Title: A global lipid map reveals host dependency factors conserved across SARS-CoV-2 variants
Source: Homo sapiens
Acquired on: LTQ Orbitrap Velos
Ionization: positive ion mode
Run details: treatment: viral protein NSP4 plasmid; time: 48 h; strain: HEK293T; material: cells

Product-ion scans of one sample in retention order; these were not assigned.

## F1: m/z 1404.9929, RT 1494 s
mz	height
1405.0079	1000
1395.5387	369
1358.6615	190
870.4004	166
1387.1305	132
822.8430	130
562.4719	125
649.3868	118
821.6787	109
829.1554	103
852.4474	100
811.6290	98
1368.9525	92
1373.8785	81
585.4957	74
539.5306	72
779.5020	60
1386.1752	60
871.7587	47
858.4081	41
785.8042	38
1189.0530	37
907.8367	32
857.6403	32
830.6790	24

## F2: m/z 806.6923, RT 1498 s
mz	height
184.0228	1000
185.0049	179
787.6609	79
788.6736	62
185.9993	37

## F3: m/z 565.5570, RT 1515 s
mz	height
309.2987	1000
297.3728	435
253.2887	388
183.2092	334
169.1852	307
155.1311	267
141.1673	232
113.0955	184
239.2190	165
281.1833	126
137.1710	63
151.1760	41
252.2679	31
547.6636	25
207.2560	23
165.2132	22
308.0064	20

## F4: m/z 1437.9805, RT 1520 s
mz	height
274.9701	1000
575.5053	449
589.5204	437
256.9593	92
561.4890	79
603.5350	72
265.2537	48
135.1177	43
121.1016	42
95.0862	39
849.4750	37
109.1019	34
195.0048	34
176.9928	33
237.2229	33
863.4931	24
274.9459	21
251.2392	20

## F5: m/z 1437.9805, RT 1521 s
mz	height
849.4783	1000
863.4839	973
575.5280	348
589.5420	338
877.5541	184
835.4695	173
603.5706	62
561.5728	61
875.4851	42
831.6353	27
837.5085	27
845.5740	26
876.8032	22
864.2308	20

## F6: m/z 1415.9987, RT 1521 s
mz	height
849.5548	1000
838.6432	515
1159.8341	407
852.6479	403
877.6691	390
819.4719	382
837.7423	356
823.5552	347
851.5160	332
865.6270	279
549.7408	274
821.6456	271
1187.9187	227
1398.3662	225
576.7261	210
797.3971	204
1049.6263	198
853.4725	196
825.5222	187
1369.2006	185
545.4324	170
857.8439	169
837.1088	166
1162.0693	160
839.8014	159
835.5742	147
1370.4713	147
1080.0803	146
1407.5787	140
1133.7440	133
876.7135	133
605.7534	121
591.7225	119
879.9056	112
537.7857	111
827.5319	105

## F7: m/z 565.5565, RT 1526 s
mz	height
309.2871	1000
291.3378	358
297.3016	348
281.3146	347
327.3463	239
183.1807	235
127.1368	221
547.5280	198
155.1586	184
141.0236	178
169.1689	158
239.2601	136
548.5373	133
113.1492	120
310.3193	112
165.1970	83
123.0770	78
211.2522	72
257.3235	68
263.2714	64
282.3423	57
207.2198	52
151.0903	51
137.0845	50
308.0508	48
491.4748	44
179.1884	43
546.5825	40
323.3925	33
251.2383	31
489.5686	28
549.4845	27
482.2838	27
301.2751	26
355.2400	26
530.8038	25

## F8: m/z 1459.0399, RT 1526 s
mz	height
851.5380	1000
884.6466	721
879.5968	675
880.6508	606
891.5522	412
897.9435	360
865.4333	338
852.6801	326
1176.7805	316
881.8101	309
1190.9348	305
717.6094	300
1417.5388	294
877.7418	266
1201.7184	266
1327.2395	262
871.4131	259
863.5233	254
1230.7734	252
872.4132	248
849.6335	239
869.5793	233
886.7252	228
875.6549	227
1140.9075	225
842.6210	209
637.6275	205
1154.7908	205
898.6571	198
623.1808	198
894.5183	197
1395.0658	195
1216.9568	194
876.4181	193
897.1516	191
861.5250	191

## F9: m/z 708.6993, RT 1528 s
mz	height
632.7341	1000
690.6194	762
650.6516	653
648.8520	200
700.3236	197
691.8288	175
588.7118	174
680.6816	172
342.3290	165
541.5173	147
676.6667	144
699.7234	142
654.6578	140
195.1581	131
586.9171	121
672.6752	121
604.4055	119
675.7521	115
332.3105	112
575.9004	108
416.3202	95
458.0122	94
558.4898	85
610.5272	84
551.3607	80
631.9249	78
651.5900	65
589.6385	62
327.3994	60
673.9242	58
451.4299	43
264.2638	27
437.3756	26
425.5052	23
292.3439	21
633.3677	20

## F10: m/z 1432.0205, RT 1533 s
mz	height
1414.2192	1000
1432.0193	969
857.5249	759
1391.9644	466
837.6241	432
853.5228	362
549.6813	267
869.2913	250
826.6490	234
852.7379	221
813.9513	210
841.6937	204
1269.9388	195
575.5763	194
567.1815	187
854.2856	175
1350.7202	173
889.3937	149
1371.8270	135
855.8699	134
885.8525	119
824.7860	113
604.4827	112
577.6536	112
1361.2412	107
755.5972	84
770.7342	62
842.5693	46
897.5663	34
579.6678	34
576.4948	34
883.7799	21

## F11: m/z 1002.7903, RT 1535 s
mz	height
984.7633	1000
983.7858	681
738.6578	377
766.5916	221
985.7533	138
720.7488	112
911.5515	110
657.8630	81
971.8916	78
400.3541	77
401.4067	76
819.8112	70
912.8812	56
504.3860	54
478.5292	48
869.4053	46
931.2243	44
399.3492	40
397.2681	40
920.8397	40
662.5371	39
746.7308	38
915.5713	37
928.5397	36
870.8207	36
942.4299	36
764.6806	33
451.6993	33
940.7141	32
943.2578	31
476.2989	31
398.3103	30
986.7669	29
748.5499	28
428.0845	28
414.3892	28

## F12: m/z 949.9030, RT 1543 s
mz	height
399.3589	1000
605.5992	735
338.3061	167
268.3005	71
949.9023	36
132.0658	20

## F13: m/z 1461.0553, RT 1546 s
mz	height
873.5013	1000
871.6405	863
885.5662	830
887.6166	827
869.5509	676
859.6439	659
855.5835	565
899.5863	516
867.5093	484
881.6294	366
853.5485	361
1444.1772	247
841.4323	183
575.5863	170
603.5537	169
577.5859	157
886.6676	152
854.6096	150
589.4857	138
872.5580	129
868.5095	122
845.4900	101
1205.8239	101
858.5985	97
591.6956	93
897.8396	79
842.1454	75
901.7246	73
883.4713	66
1442.9958	62
732.4297	61
827.5629	59
745.7117	56
857.4988	55
840.5100	54
850.5665	53

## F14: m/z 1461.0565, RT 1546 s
mz	height
872.5541	1000
885.5542	866
871.5160	534
853.5680	432
868.6584	422
886.5724	397
854.5737	319
867.5737	308
576.6118	205
880.6826	200
883.5173	193
731.5137	179
857.4008	167
851.9962	166
1443.2025	165
1177.7515	163
884.7198	149
1204.9840	140
913.7573	120
1321.6915	112
1206.9187	111
860.6392	102
893.4231	102
881.7216	100
599.6354	100
764.8081	99
898.4561	96
870.5447	85
1415.2645	80
1203.7681	80
575.4908	71
924.7524	69
840.4283	68
1150.7306	65
858.4928	63
1156.9822	63

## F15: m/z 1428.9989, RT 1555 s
mz	height
274.9702	1000
578.5247	506
577.5204	373
579.5229	312
256.9600	130
275.9747	99
276.9748	93
1384.8792	76
825.3669	68
589.2472	54
846.8868	53
835.4326	53
476.8817	50
90.9343	50
1002.4939	50
968.5547	47
95.0865	47
952.3545	46
599.3088	45
168.1266	45
905.5406	44
895.8311	44
942.5819	44
280.0150	43
187.9774	43
375.9356	41
195.8105	40
97.1023	36
110.0771	34
93.0959	34

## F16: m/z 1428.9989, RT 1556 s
mz	height
852.5359	1000
853.5271	719
851.4948	663
578.5487	383
577.5881	266
579.5552	202
878.5931	55
834.4324	48
880.5543	47
879.5919	36
825.7262	35
835.6174	34
824.5100	31
849.6437	24
604.7043	23
854.3337	22
551.5601	22

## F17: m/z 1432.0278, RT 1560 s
mz	height
853.6389	1000
854.6217	615
871.5573	558
580.5769	555
852.6586	508
851.5284	417
578.6479	388
579.6162	368
827.5565	310
857.6147	292
1413.6351	291
825.5135	195
1392.5704	170
826.7389	151
885.7034	147
796.6134	141
1046.0710	140
1161.6177	140
1011.8412	139
867.4755	132
577.6523	128
829.5682	126
1191.8505	125
839.5182	117
1375.7722	116
855.4771	116
883.4424	114
1149.6172	106
589.4083	105
1323.9410	103
837.5579	103
553.5661	101
813.5444	95
878.4381	92
840.3236	92
605.4791	80

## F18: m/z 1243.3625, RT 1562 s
mz	height
1227.2277	1000
1226.0304	677
1225.3630	590
1159.8344	219
927.6524	155
820.4563	154
657.2607	143
551.2718	141
1056.9567	140
1017.0165	140
923.9011	126
922.8596	125
896.9193	121
570.5586	115
683.6948	112
1198.3345	111
908.1516	107
865.7868	102
633.7767	101
641.3726	98
903.4735	98
610.4371	94
1185.0540	90
1214.1913	88
846.8696	85
1017.9738	84
1212.8560	83
1176.3594	82
1163.0270	72
1217.8065	71
1185.9224	70
769.6060	68
595.6404	67
972.8705	66
1109.1199	66
1000.1238	64

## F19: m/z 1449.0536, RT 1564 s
mz	height
872.4927	1000
873.6194	987
874.6082	790
871.6074	578
855.6448	499
854.4996	469
856.6056	452
853.5988	438
881.7142	291
899.7349	279
900.5723	279
578.7207	265
844.6168	198
846.6051	196
875.6296	186
845.6044	171
576.4775	138
604.3645	131
842.5690	124
827.6549	118
879.6038	110
852.9250	103
860.5645	99
1431.1393	89
882.6619	89
901.6539	89
850.5094	88
876.5670	85
852.0615	84
859.6016	83
575.6116	82
825.4146	74
824.6722	72
828.5330	68
564.5519	66
886.7631	65

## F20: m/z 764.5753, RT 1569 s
mz	height
493.4305	1000
465.4043	492
521.4678	406
547.4344	389
575.5170	338
746.6580	320
747.6788	250
519.4154	229
745.5710	156
495.5289	118
603.6198	112
549.6210	57
184.0127	36
491.5548	36
494.0383	30
623.5872	29
663.5528	29
507.3417	23
479.4970	21
520.2901	21
748.4647	20

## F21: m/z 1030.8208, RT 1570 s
mz	height
508.4730	1000
1030.8147	877
480.3277	762
766.6967	461
948.8723	270
504.4293	214
748.7154	120
970.6412	113
847.8169	94
962.8689	71
706.6513	71
1012.0387	70
846.9564	60
971.8481	54
1013.8342	48
1000.8895	44
522.5272	41
984.5486	40
982.8311	38
1012.8877	33
478.4667	27
281.3024	26
743.7739	24
873.7984	23
1000.1697	23
972.6207	22
832.5858	21
765.5583	20

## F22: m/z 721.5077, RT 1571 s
mz	height
184.0652	1000
595.4002	589
703.7550	532
437.3690	321
397.4472	274
465.3569	239
464.4784	190
661.4894	137
623.6955	137
702.7767	135
663.7536	109
685.8125	100
597.6415	97
217.1522	94
704.9894	84
371.4282	83
581.9490	76
185.1953	75
571.4434	73
636.6381	72
519.5793	69
501.4484	67
639.0828	65
601.4033	63
639.8010	62
491.5530	61
665.8146	59
444.5058	59
637.8207	54
578.9258	53
468.4418	50
580.8149	50
547.5624	50
235.0011	47
613.7217	46
677.6132	45

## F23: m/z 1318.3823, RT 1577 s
mz	height
1269.0876	1000
1124.9830	785
940.1169	770
1301.3217	746
529.2882	681
1267.2440	500
990.1018	370
1261.3683	363
713.7527	243
698.4212	228
1080.2932	193
938.9725	180
1307.4731	163
1035.5443	136

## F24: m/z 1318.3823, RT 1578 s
mz	height
1300.2744	1000
1267.2313	876
1188.1704	679
1299.6599	574
632.6458	558
758.6002	365
1301.1831	327
999.0613	313
1274.3877	209
962.4124	186
1288.0103	186
667.5607	133
1261.9381	132
1262.9980	129
1035.7574	54

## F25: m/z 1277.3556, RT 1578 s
mz	height
429.0810	1000
355.0296	907
502.9967	627
340.9752	559
356.1399	426
430.0710	410
280.9994	401
504.0675	308
282.0875	224
431.0140	214
505.1750	171
1261.1646	166
325.1555	158
1260.1305	125
343.1330	122
357.2193	115
1220.2007	114
342.0895	106
579.0179	102
1243.1387	93
415.1768	88
576.8220	83
1224.9554	79
266.9966	79
1218.7922	78
283.0039	77
1021.3901	75
328.0460	74
327.0082	64
1022.5799	54
1244.7683	49
326.1709	47
1243.9606	47
1195.7725	45
371.0402	45
652.2958	43

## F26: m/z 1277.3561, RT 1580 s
mz	height
355.1481	1000
429.1142	834
430.1350	500
503.2064	440
341.0996	410
281.1131	331
504.2219	302
1243.4597	222
356.1570	219
342.0490	197
325.0213	167
415.1868	118
1242.4830	113
1260.1371	99
1224.2808	98
282.0862	91
266.9328	86
1146.6769	83
1217.9103	81
1244.3691	77
416.2212	74
1235.5452	64
711.6367	59
326.8569	59
444.7258	52
1232.9390	51
668.6202	47
1194.8634	47
577.1907	44
1203.5000	40
1241.7057	40
626.3052	40
298.0797	39
1211.8541	37
712.4614	37
530.5336	36

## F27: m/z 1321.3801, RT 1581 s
mz	height
1087.5139	1000
1302.9393	993
1036.9304	378
1316.9758	356
1120.9484	336
1289.9423	272
874.6810	253
987.3058	220
1277.4695	192
664.4089	179
1279.6821	172
1037.9657	154
1263.8799	117
832.7739	85
1303.5917	75
1120.2137	70
436.9330	60
1261.2157	50
757.6744	44

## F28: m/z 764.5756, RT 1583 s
mz	height
493.4365	1000
746.5901	906
745.6331	697
521.4821	627
549.5352	565
519.4422	315
491.4295	287
495.4579	219
547.4611	211
507.5266	193
747.4970	150
465.4259	127
467.5342	116
575.5717	99
523.4780	86
577.5062	77
623.6470	74
663.6652	51
706.6118	50
704.6933	50
729.8076	49
603.6743	43
505.4924	43
535.6411	41
579.6563	39
184.0792	36
533.5828	34
748.7131	34
732.9985	31
379.3293	31
479.6516	28
285.2736	27
605.6654	26
627.5240	25
682.6903	24
681.7419	24

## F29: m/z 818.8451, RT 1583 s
mz	height
551.6885	1000
552.2929	422
268.3271	274
605.6707	125

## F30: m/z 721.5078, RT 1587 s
mz	height
184.0676	1000
703.7805	895
397.3571	544
661.6808	423
437.3430	416
595.3940	393
702.8998	388
597.6105	362
580.8965	344
663.5356	326
185.0948	306
675.7908	275
623.4952	248
639.1035	203
352.3448	201
465.4332	191
574.9385	186
693.5031	183
515.2045	177
576.5460	174
264.9665	165
685.7007	162
636.2002	155
578.6536	151
653.5358	140
438.2550	130
382.3972	129
487.1197	126
338.3389	119
552.3697	116
481.4417	110
351.1317	109
622.6532	108
619.4186	106
571.3573	103
665.3034	98

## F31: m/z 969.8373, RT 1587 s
mz	height
685.5958	1000
909.8389	191
952.1471	89
911.6306	83
845.7233	77
952.8096	74
910.8354	70
622.5075	54
713.6069	47
951.3821	46
657.5106	45
887.7960	42
883.2961	38
671.6231	37
626.5327	37
624.5007	34
884.6524	31
717.4042	30
835.7952	28
807.7783	24
623.5833	24
838.3002	23
938.0863	22
840.0831	21
925.8945	21
631.4807	21

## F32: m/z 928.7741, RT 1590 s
mz	height
910.7180	1000
690.4882	288
672.6243	153
643.5750	141
911.8404	135
496.3512	100
868.8072	92
796.6107	84
478.3344	82
645.6208	79
671.5667	73
644.6898	69
865.9913	60
718.5699	59
870.8069	41
646.6272	36
627.6816	35
616.6532	34
617.5093	32
675.5881	31
628.7111	29
700.8668	28
323.2419	25
676.6864	25
892.4778	24
732.1006	23
693.5811	23
655.7766	22
846.5264	21
691.1518	20
745.7476	20

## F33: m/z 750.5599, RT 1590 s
mz	height
732.8597	1000
364.2746	799
707.5647	673
732.0552	597
692.6082	534
492.4977	396
626.6428	395
663.4847	380
609.4844	349
493.5380	314
392.3683	314
522.5722	304
714.6603	283
706.8416	276
733.6976	269
494.4720	235
690.7468	215
390.3525	192
665.4155	190
715.6638	178
607.4718	177
652.6021	173
540.5613	163
690.0086	160
369.2635	152
387.3577	143
184.0889	142
412.2545	142
367.8479	139
512.2146	137
359.2067	122
600.3282	121
365.3980	120
687.7890	120
497.4550	117
632.5919	105

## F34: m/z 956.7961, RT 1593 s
mz	height
184.0739	1000
185.0775	191
186.0783	51
125.0001	25

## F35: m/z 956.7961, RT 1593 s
mz	height
956.8040	1000
938.8347	83
657.6662	69
910.7310	67
658.6885	54
506.3648	45
913.6774	31
674.5486	20
896.7781	20
692.7358	20
924.8156	17
691.6918	17
720.7920	16
821.8636	15
898.7029	15
719.5704	14
637.5302	14
673.6462	13
478.5737	13
773.9317	12
609.5479	11
708.7893	9
811.9487	8
925.7994	8
646.6735	8
940.1688	7
939.5443	7
441.2099	7
921.0340	6
771.8837	6
766.7689	6
897.9561	6
413.3184	6
327.1725	6
605.2303	6
446.0188	6

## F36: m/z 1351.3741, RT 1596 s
mz	height
1334.2151	1000
1004.0513	586
1335.2260	325
1302.9548	293
1067.9609	291
741.7756	283
1134.5634	157
1291.9938	149
715.6207	137
796.6412	128
1082.1240	56
431.1455	56
496.4812	47
547.3063	35

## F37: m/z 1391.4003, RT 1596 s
mz	height
1374.3501	1000
812.4336	460
662.6617	371
1373.1462	330
1356.2338	319
1326.2527	287
520.4301	269
1309.3815	267
1335.4442	255
636.4387	217
1103.1931	207
1293.0762	203
710.6355	200
939.8696	199
1016.6111	191
1107.2839	189
1271.3346	178
850.4237	167
930.0153	150
1331.6437	136
1333.4603	134
1341.0956	132
1375.8854	131
1264.9569	126
1366.1099	123
951.0426	122
1306.9536	122
668.6654	111
1344.2872	105
1354.9119	100
769.6702	98
843.3870	68
538.5542	52
1052.8827	50
1334.2162	48
825.6818	47

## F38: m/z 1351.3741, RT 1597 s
mz	height
1002.9598	1000
1333.9958	599
1333.2212	569
1294.2115	507
623.7712	441
1305.1486	405
714.9328	398
786.5687	347
943.9462	252
1304.1405	221
1095.6310	216
1311.2200	214
605.8962	212
1302.3300	169
1317.2152	152
1091.6836	150
806.6284	149
1260.1604	144
959.4664	126
976.8551	115
1293.5065	88
324.9511	75
1263.8586	74
1291.8606	62
1316.1648	32

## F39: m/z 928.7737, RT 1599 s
mz	height
928.7639	1000
910.7143	535
664.5646	141
504.4242	138
869.6578	121
911.8360	100
522.4059	78
646.6436	77
745.7490	60
690.6685	59
643.7870	46
870.7254	37
645.6099	36
627.5834	34
644.7795	31
616.8743	31
718.6224	30
672.6986	30
868.8668	30
796.7347	28
496.3824	28
880.6517	27
895.7944	26
861.0122	26
843.7360	25
892.7771	25
743.8857	24
898.8464	24
898.0858	22
628.4020	21
886.3749	21
649.2807	21
632.7453	19
565.3690	19
886.9825	19
514.4492	19

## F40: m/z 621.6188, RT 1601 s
mz	height
309.1882	1000
281.3167	961
381.3753	631
621.6229	546
225.1320	514
603.6266	501
353.2780	474
169.1835	437
155.0877	369
141.1131	355
253.1220	346
347.4165	326
183.1941	312
338.3201	295
291.2559	286
197.1663	192
127.1589	175
239.1826	169
297.3510	169
113.1529	154
551.7202	135
211.2505	124
552.6127	107
151.1933	103
602.5955	100
604.6820	97
322.3634	95
339.3568	79
295.3542	79
341.4174	76
310.2524	74
305.3481	73
561.4267	73
137.1360	72
323.3923	71
266.2916	66
